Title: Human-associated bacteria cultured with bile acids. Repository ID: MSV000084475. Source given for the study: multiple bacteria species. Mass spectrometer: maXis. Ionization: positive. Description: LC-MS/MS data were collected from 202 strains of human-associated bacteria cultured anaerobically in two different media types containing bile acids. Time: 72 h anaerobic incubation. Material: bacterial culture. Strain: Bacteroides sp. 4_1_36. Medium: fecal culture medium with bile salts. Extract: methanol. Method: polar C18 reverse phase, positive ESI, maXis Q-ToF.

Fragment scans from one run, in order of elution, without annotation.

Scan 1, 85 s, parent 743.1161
102.0558   49
105.0704   273
122.0945   185
184.0925   45
186.1233   50
249.0893   94
289.1180   61
320.1188   64
321.1151   57
333.1623   47
352.0480   47
357.1851   71
369.9753   60
381.1289   51
418.9238   53
457.4433   50
466.0843   53
469.2270   61
471.4667   50
474.9725   58
492.3761   55
520.5814   61
540.0069   45
550.1613   60
584.2119   69
586.2717   47
622.0261   999
623.0320   259

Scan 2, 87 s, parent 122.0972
77.0380   519
79.0543   492
81.9372   49
91.0532   59
93.0568   54
95.0485   97
96.9951   50
99.9445   58
102.0428   53
103.0541   611
104.0572   73
105.0473   98
105.0691   999
106.0708   92
120.0785   70

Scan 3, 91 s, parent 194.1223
82.9340   106
86.0063   143
88.0013   77
95.0585   74
96.0452   185
105.0694   63
107.0501   176
108.0503   90
118.9151   72
125.0759   86
125.9854   72
126.0451   100
131.0732   85
132.0197   118
132.9073   90
135.0425   999
135.0937   95
138.1260   72
138.9996   97
140.0036   88
142.0485   67
152.0129   69
154.9466   90
158.0155   70
160.9694   70
167.1113   70
179.0810   69
180.9054   86

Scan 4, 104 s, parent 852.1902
86.0970   109
185.1650   47
229.1539   999
230.1558   216
231.1687   296
232.1705   78
324.1579   45
622.0189   97

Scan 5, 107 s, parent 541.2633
86.0611   175
96.0428   134
102.0565   122
116.0696   138
125.0680   125
128.0869   115
130.1053   113
156.0784   129
173.0923   314
213.9526   118
234.1144   148
250.1120   141
256.1273   161
262.1078   150
263.0521   111
268.1259   122
286.1402   544
287.1139   111
287.1463   219
323.1376   141
324.1507   171
357.1465   150
365.6947   136
383.1911   999
384.1951   371
432.0709   115
445.7402   150
525.1959   178

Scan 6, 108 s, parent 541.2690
103.0585   131
116.0716   363
117.0771   227
127.0885   129
136.0754   184
138.0558   141
145.0488   225
153.0426   156
155.0790   240
160.0587   146
168.0690   126
169.0954   131
171.0787   212
173.0933   144
186.1149   136
251.0960   159
265.2844   141
286.1404   845
306.1543   141
325.1603   202
347.1467   139
382.1538   156
383.1919   999
384.1514   139
384.1917   265
393.1683   333
414.0487   129
449.0658   149

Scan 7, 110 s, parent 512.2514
120.0806   134
136.0780   109
141.1038   111
143.1189   107
166.0920   102
171.0816   109
173.0950   377
183.0740   123
226.1152   241
259.0720   125
279.1387   166
286.1357   247
290.0909   116
311.0996   136
324.1536   114
326.8878   107
329.1819   102
339.1638   284
355.1309   118
358.1386   116
370.9908   104
383.1895   999
384.1974   486
397.1230   116
416.0530   139
487.2341   100
487.7408   102
510.2227   145

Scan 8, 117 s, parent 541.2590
86.0600   106
116.0693   140
127.0850   165
155.0826   128
171.0782   521
173.0935   225
188.1029   118
189.0882   251
190.0046   114
226.1165   235
244.1329   130
246.8136   122
256.1311   130
268.1259   251
286.1428   999
287.1453   132
316.1213   122
324.9267   142
357.1452   132
369.1766   175
370.0163   112
383.1916   754
384.1921   399
426.2050   108
440.2169   114
441.2184   155
477.4818   122
541.2587   138

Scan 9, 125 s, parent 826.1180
188.0710   395
189.0733   52
205.0986   127
622.0278   999
623.0310   119

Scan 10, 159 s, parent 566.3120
86.0973   85
155.0830   45
167.0818   33
169.1338   999
170.1382   154
195.0771   41
197.1281   176
255.0934   33
263.1595   53
311.2102   42
312.1640   70
329.1942   138
336.2060   38
338.1334   366
339.1381   110
353.2237   34
409.2107   257
410.2124   100
410.2568   87
437.2026   350
438.2058   71
446.2717   117
446.7731   98
485.2856   71
522.2857   39
523.3342   74
525.3151   303
526.3121   85

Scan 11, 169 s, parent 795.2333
81.0480   48
86.0966   112
120.0825   43
138.0696   38
171.1202   54
214.1302   61
216.1335   37
245.1384   36
278.1765   41
284.1393   36
329.9592   43
339.1636   40
358.1736   37
398.1742   66
407.1567   38
425.1144   40
459.0131   56
484.1183   61
490.1133   41
493.1518   229
507.0245   36
545.1005   42
615.3492   41
633.1707   42
642.5001   40
648.3236   40
670.8149   37
795.2271   999

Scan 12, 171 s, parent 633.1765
86.0640   19
86.0977   27
101.0698   26
129.0574   27
142.0366   23
147.0696   32
150.0690   21
209.1283   19
247.0160   19
265.0388   19
268.1471   37
268.9914   26
300.0659   19
303.0871   52
318.1445   19
325.0648   63
331.1001   111
332.0760   30
337.0520   30
388.1139   22
395.0664   31
419.0798   20
442.0364   24
465.2229   24
483.1118   40
488.1239   28
534.7164   22
633.1795   999

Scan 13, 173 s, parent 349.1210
76.0241   182
98.9742   156
110.9541   100
134.9667   110
136.0620   400
137.0723   105
140.0645   113
150.0569   102
156.9860   115
168.0821   151
171.8646   105
177.0579   120
181.0911   192
182.0968   215
185.0240   115
209.0492   143
212.0170   138
214.0675   210
216.0839   136
226.0881   228
227.0949   999
228.1030   172
229.0572   123
247.0095   125
260.0760   443
270.9922   102
276.0745   102
314.0942   125

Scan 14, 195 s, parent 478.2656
91.0564   115
110.0719   561
119.0465   115
136.9300   131
179.0256   139
182.0314   168
185.9325   128
188.9375   118
212.9748   134
222.1228   999
244.0987   128
250.1171   272
251.1279   142
299.2081   120
304.0284   120
307.8796   163
308.2003   120
332.9484   195
333.2198   150
347.0765   134
351.0920   125
359.2448   139
400.9843   123
404.3087   142
442.2111   120
449.2260   128
449.9550   142
471.2454   131

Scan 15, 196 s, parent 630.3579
110.0716   133
133.1000   183
184.1605   119
217.1436   136
229.1539   999
231.1583   225
246.1472   197
279.1581   164
300.1910   144
308.0338   147
308.1432   153
322.0003   155
327.8921   114
350.1801   117
380.7122   144
386.8803   128
417.1989   122
438.8936   142
445.7288   153
448.4347   153
496.5786   155
512.0240   130
529.8681   136
534.9194   128
539.9946   117
540.2297   142
571.9855   125
604.6675   183

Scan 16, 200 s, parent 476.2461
111.0478   123
132.0183   130
142.0030   109
148.0769   114
179.1553   102
183.0340   118
183.1132   100
188.9180   109
198.0757   100
201.0243   121
205.0893   98
216.9286   98
219.0521   107
250.0583   109
257.0477   156
265.1176   144
296.1223   93
309.0596   112
320.9074   125
325.8765   144
332.9376   95
340.3675   123
343.6751   95
352.8783   107
365.6637   93
417.9083   132
458.2346   165
476.2426   999

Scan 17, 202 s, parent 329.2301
81.0237   77
81.0714   72
84.0840   78
111.0409   78
126.0370   169
145.0491   91
151.0044   70
167.1177   75
190.9682   77
192.0754   75
197.9791   77
221.0233   66
221.9187   75
224.9547   72
227.1389   102
239.1229   77
239.1556   72
243.9082   81
250.2182   66
255.0140   86
266.1070   66
268.0602   80
272.9652   70
285.1182   80
301.8501   69
313.2029   77
321.9311   72
329.2298   999

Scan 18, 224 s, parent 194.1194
79.0566   48
80.9362   45
94.0294   39
94.9441   48
95.0487   66
107.0488   698
108.0542   48
115.0034   51
118.0651   60
125.0371   58
135.0442   999
136.0462   51
143.9497   46
154.0727   34
159.1180   51
165.0598   48
165.9055   81
172.9490   37
173.0397   71
175.9177   40
176.0348   48
180.9157   110
188.9216   104
190.9625   52
192.1384   30

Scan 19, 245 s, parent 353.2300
84.9618   115
97.9999   105
148.9901   93
155.0684   101
170.1062   211
189.9716   175
190.9563   137
208.8633   91
216.1791   115
220.0628   96
223.8811   91
226.0302   113
226.1653   117
231.2132   91
232.0904   101
237.9133   153
246.0640   108
246.9493   129
250.2510   117
275.9546   91
287.1309   170
287.1764   156
293.1017   163
305.1749   91
309.2577   91
313.2082   110
337.2720   132
353.2266   999

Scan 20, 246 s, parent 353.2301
84.0450   86
104.9509   84
141.0266   88
145.0629   84
164.9319   94
192.0166   96
200.8834   96
210.9626   98
216.0535   131
223.1521   84
228.9662   92
235.0971   94
235.1201   94
235.1556   100
239.1528   90
243.9303   90
247.9824   94
259.1285   143
266.8828   88
299.0500   88
307.1851   102
308.8829   94
311.2177   150
333.9848   94
335.2071   98
339.2859   86
351.1687   113
353.2274   999

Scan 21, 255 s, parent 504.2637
129.0632   30
175.1453   31
176.9958   25
235.9498   29
241.0415   43
250.9971   22
266.1617   29
266.8986   25
289.0042   40
304.0549   32
323.9167   25
329.1443   24
335.8859   25
338.2647   32
342.0161   25
356.8425   24
364.8767   27
412.8682   26
421.1398   30
424.2541   25
427.0834   24
450.2258   32
461.2150   39
461.2744   25
468.2512   31
486.2530   136
490.2591   24
504.2633   999

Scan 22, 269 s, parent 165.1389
84.9601   999
91.0529   161
106.9531   86
114.0384   123
120.0824   96
121.0733   75
124.0949   96
138.0253   121
139.1286   108
140.0671   123
140.9516   118
147.0670   55

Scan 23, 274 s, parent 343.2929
95.0896   112
127.0107   79
139.0892   121
151.0738   119
157.0179   103
161.0588   225
183.1731   81
191.1047   76
191.8814   108
193.0642   123
208.0929   121
218.0113   70
218.8715   90
221.0767   90
227.0459   76
240.2319   999
241.2384   341
249.0885   88
249.8519   126
258.9339   97
273.9204   85
274.8834   126
280.8477   58
304.1695   135
325.8882   105
327.3087   128
331.2142   67
339.1017   63

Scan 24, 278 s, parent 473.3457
142.9508   78
151.9796   87
164.9979   65
189.0881   47
192.9120   44
196.9212   87
212.8904   82
275.8881   64
276.8470   62
298.1762   71
300.8606   51
305.9878   93
343.7559   73
344.8239   96
346.8631   62
352.9795   60
360.7554   45
370.8068   62
379.8182   64
394.8051   78
419.9203   75
426.0082   67
426.3227   69
473.3456   999

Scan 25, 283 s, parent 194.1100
84.9582   84
90.9037   84
93.0345   65
98.0588   52
100.0223   110
107.0490   542
107.0740   64
117.0025   65
122.1040   79
122.9144   72
132.9065   46
133.1063   108
135.0424   999
136.9318   237
152.9028   75
154.9379   61
155.0064   74
156.9431   61
168.9784   67
170.9184   65
172.9135   65
174.8764   69
177.0574   47
190.9643   62

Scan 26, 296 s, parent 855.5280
298.1169   44
355.2654   159
356.2586   49
391.2812   44
420.9904   55
431.2798   306
432.2782   72
445.2649   58
447.2483   525
448.2475   225
449.2458   75
453.2663   94
454.2734   49
465.2530   465
466.2566   223
483.2607   51
506.4961   50
581.1561   68
589.3212   44
659.1674   47
669.8608   84
731.8461   59
737.1536   57
745.7071   54
761.8412   53
771.7852   50
795.2539   68
855.5329   999

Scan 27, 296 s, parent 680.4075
245.1562   40
271.1199   39
318.8092   36
319.2402   95
337.2575   39
354.2601   44
355.2635   999
356.2649   260
357.2703   67
373.2743   394
374.2839   89
401.7625   44
410.2611   83
410.7635   76
427.1825   36
437.7741   42
438.2843   49
445.7062   52
447.2414   95
456.2562   36
465.2557   222
545.2225   66
623.4307   36
632.4057   48
632.9028   48
642.3872   90
652.3926   51
653.9208   36

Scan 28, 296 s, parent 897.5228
80.9475   79
154.0348   31
278.1395   30
355.2699   112
373.2727   98
408.9616   35
431.2747   90
432.1955   30
432.2803   56
444.2464   34
453.2635   189
457.7608   36
488.2644   31
489.2351   999
490.2380   239
491.2307   358
492.2336   161
501.2530   32
623.3489   41
634.4545   33
641.3885   50
650.8734   30
651.3661   32
671.2433   34
855.5378   43
856.5205   68
895.4803   38

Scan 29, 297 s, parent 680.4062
337.2492   85
355.2631   999
356.2643   228
357.2631   56
373.2724   324
374.2858   151
391.2887   53
410.7622   82
428.2821   42
428.7703   140
437.2802   71
447.2412   44
456.2508   42
465.2509   74
466.2550   61
501.1803   49
545.2236   79
546.2303   55
568.1643   47
582.1392   43
614.4086   75
614.9095   46
623.4166   43
633.3885   70
651.3817   79
651.8964   95
660.9009   76
661.3745   42

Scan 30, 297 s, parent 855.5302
172.1048   52
431.2822   111
447.1558   61
447.2444   442
448.2415   230
453.2547   94
465.2541   825
466.2635   175
466.5539   85
469.2616   62
483.2593   99
637.3234   85
652.8824   89
662.3794   62
673.3312   57
688.3668   57
706.8893   67
712.8270   61
719.8380   78
720.8782   56
745.3328   58
758.7047   51
768.7748   66
770.1725   58
789.3000   56
803.7952   55
822.0480   53
855.5338   999
